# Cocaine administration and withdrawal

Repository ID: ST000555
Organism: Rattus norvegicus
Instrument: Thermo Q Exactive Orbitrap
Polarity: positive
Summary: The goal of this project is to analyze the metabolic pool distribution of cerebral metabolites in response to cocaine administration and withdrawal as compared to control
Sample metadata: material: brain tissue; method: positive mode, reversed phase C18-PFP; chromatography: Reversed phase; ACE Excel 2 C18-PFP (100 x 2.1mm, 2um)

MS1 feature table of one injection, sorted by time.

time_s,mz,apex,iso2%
297,415.3,3.1e4,-
297,295.0,3.1e4,-
297,113.2,3.0e4,-
297,389.2,2.8e4,-
297,304.2,2.6e4,-
297,310.2,2.6e4,-
297,470.3,3.2e4,-
298,475.5,3.2e4,-
298,268.2,5.8e4,-
298,231.2,4.2e4,-
299,505.5,7.0e4,-
299,86.6,5.0e4,-
299,500.5,3.3e4,-
299,298.2,2.6e4,-
299,179.2,1.2e5,-
299,350.3,3.2e4,-
300,473.4,1.1e5,-
300,451.3,6.1e4,-
300,498.1,6.2e4,-
300,343.3,4.2e4,-
300,338.2,3.4e4,-
300,394.1,2.8e4,-
300,222.2,2.8e4,-
301,95.3,5.8e4,-
301,250.0,5.6e4,-
301,246.1,4.6e4,-
301,326.5,1.2e5,-
301,269.1,5.0e4,-
302,264.0,5.4e4,-
302,232.1,4.9e4,-
302,384.1,4.5e4,-
302,215.2,3.7e4,-
302,389.3,3.3e4,-
302,286.1,2.6e4,-
302,185.3,8.1e4,-
302,241.1,3.8e4,-
302,218.1,3.4e4,-
303,300.2,1.1e5,-
303,258.0,7.2e4,-
303,299.3,5.6e4,-
303,484.1,3.5e4,-
303,483.4,3.0e4,-
303,485.1,2.6e4,-
304,248.1,6.0e4,-
304,446.9,5.2e4,-
304,469.4,3.3e4,-
304,298.6,2.9e4,-
304,271.2,7.9e4,-
304,239.2,7.7e4,-
304,599.0,4.4e4,-
304,533.5,4.3e4,-
304,528.2,3.4e4,-
304,447.8,2.6e4,-
304,195.9,9.9e4,-
304,216.3,7.1e4,-
304,233.3,7.0e4,-
304,558.3,4.9e4,-
304,563.4,4.8e4,-
304,526.4,3.2e4,-
304,357.2,2.9e4,-
305,389.2,7.7e4,-
305,339.3,7.2e4,-
305,391.2,5.3e4,-
305,373.2,3.2e4,-
305,353.2,2.9e4,-
305,393.2,2.5e4,-
305,310.5,5.0e4,-
305,525.4,4.4e4,-
305,95.1,3.5e4,-
306,519.8,8.8e4,17
306,267.3,6.4e4,-
306,400.6,2.9e4,-
306,329.3,4.0e4,-
306,459.2,3.3e4,-
307,545.4,7.9e4,25
307,347.2,7.6e4,-
307,245.1,6.6e4,-
307,341.3,5.5e4,-
307,426.3,4.3e4,-
307,503.1,3.6e4,-
307,254.2,2.5e4,-
307,570.2,8.9e4,-
307,539.2,5.2e4,-
307,430.4,2.7e4,-
307,523.3,2.6e4,-
307,371.2,2.6e4,-
307,281.4,2.5e4,-
307,576.6,2.5e4,-
308,296.1,3.9e4,-
308,417.3,2.7e4,-
308,283.3,1.1e5,-
308,282.6,4.9e4,-
308,228.3,4.4e4,-
308,244.1,1.1e5,-
308,251.2,5.5e4,-
308,621.6,5.3e4,-
308,275.2,3.5e4,-
309,200.9,9.8e4,-
309,243.1,8.6e4,-
309,105.1,6.9e4,-
309,428.4,4.8e4,-
309,242.2,4.2e4,-
309,276.1,4.1e4,-
309,616.3,3.9e4,-
309,224.2,3.5e4,-
309,213.1,3.0e4,-
309,193.2,2.8e4,-
309,359.3,1.2e5,-
309,265.2,9.0e4,-
309,225.1,7.2e4,-
309,236.2,5.5e4,-
309,344.1,5.1e4,-
309,595.4,4.4e4,-
309,327.2,3.5e4,-
310,647.0,1.3e5,13
310,669.3,7.6e4,-
310,646.2,5.1e4,-
310,377.4,5.0e4,-
310,455.7,4.1e4,-
310,384.1,4.1e4,-
310,575.4,3.9e4,-
310,487.3,3.1e4,-
310,668.4,2.7e4,-
310,322.3,2.7e4,-
311,466.2,5.7e4,-
311,471.4,4.6e4,-
311,321.2,3.3e4,-
311,266.2,2.6e4,-
311,297.2,9.0e4,-
311,320.1,7.8e4,-
311,343.2,4.4e4,-
311,574.2,4.1e4,-
311,235.2,1.0e5,-
311,294.1,4.3e4,-
311,679.5,3.0e4,-
311,356.9,2.5e4,-
312,642.2,9.0e4,29
312,617.6,3.8e4,-
312,456.4,3.7e4,-
312,615.6,3.0e4,-
312,647.4,2.7e4,-
312,533.9,5.8e4,-
312,249.2,3.4e4,-
312,157.2,3.2e4,-
312,457.4,2.9e4,-
312,431.4,2.9e4,-
313,281.2,6.4e4,-
313,298.1,6.0e4,-
313,282.2,3.4e4,-
313,303.2,2.9e4,-
313,486.1,3.0e4,-
313,598.2,2.8e4,-
314,590.2,3.6e4,-
314,365.2,3.5e4,-
314,95.8,1.2e5,-
314,314.1,1.2e5,-
314,191.2,6.8e4,-
314,319.3,6.7e4,-
314,423.2,4.1e4,-
314,221.2,2.9e4,-
314,332.1,1.1e5,-
314,262.1,9.3e4,-
314,270.2,3.0e4,-
315,268.2,7.1e4,-
315,329.2,4.0e4,-
315,296.3,3.1e4,-
315,429.4,5.4e4,-
315,881.8,3.9e4,-
315,372.1,3.1e4,-
315,367.3,2.8e4,-
315,419.5,2.5e4,-
316,461.3,1.2e5,-
316,101.2,1.1e5,-
316,445.3,8.8e4,24
316,420.1,8.0e4,-
316,463.3,6.7e4,-
316,388.3,6.3e4,-
316,392.3,5.8e4,-
316,429.3,5.6e4,-
316,478.2,3.7e4,-
316,465.3,3.7e4,-
316,406.4,3.4e4,-
316,645.7,3.1e4,-
316,425.2,2.7e4,-
316,422.1,2.7e4,-
316,460.3,2.6e4,-
316,646.3,5.2e4,-
316,192.3,3.3e4,-
316,492.1,2.6e4,-
316,301.3,1.2e5,-
316,299.3,6.6e4,-
316,255.1,5.3e4,-
316,329.4,5.2e4,-
316,631.3,2.8e4,-
317,271.4,7.5e4,-
317,274.2,4.2e4,-
317,338.0,3.8e4,-
317,538.1,5.4e4,-
317,282.6,4.2e4,-
317,387.4,3.8e4,-
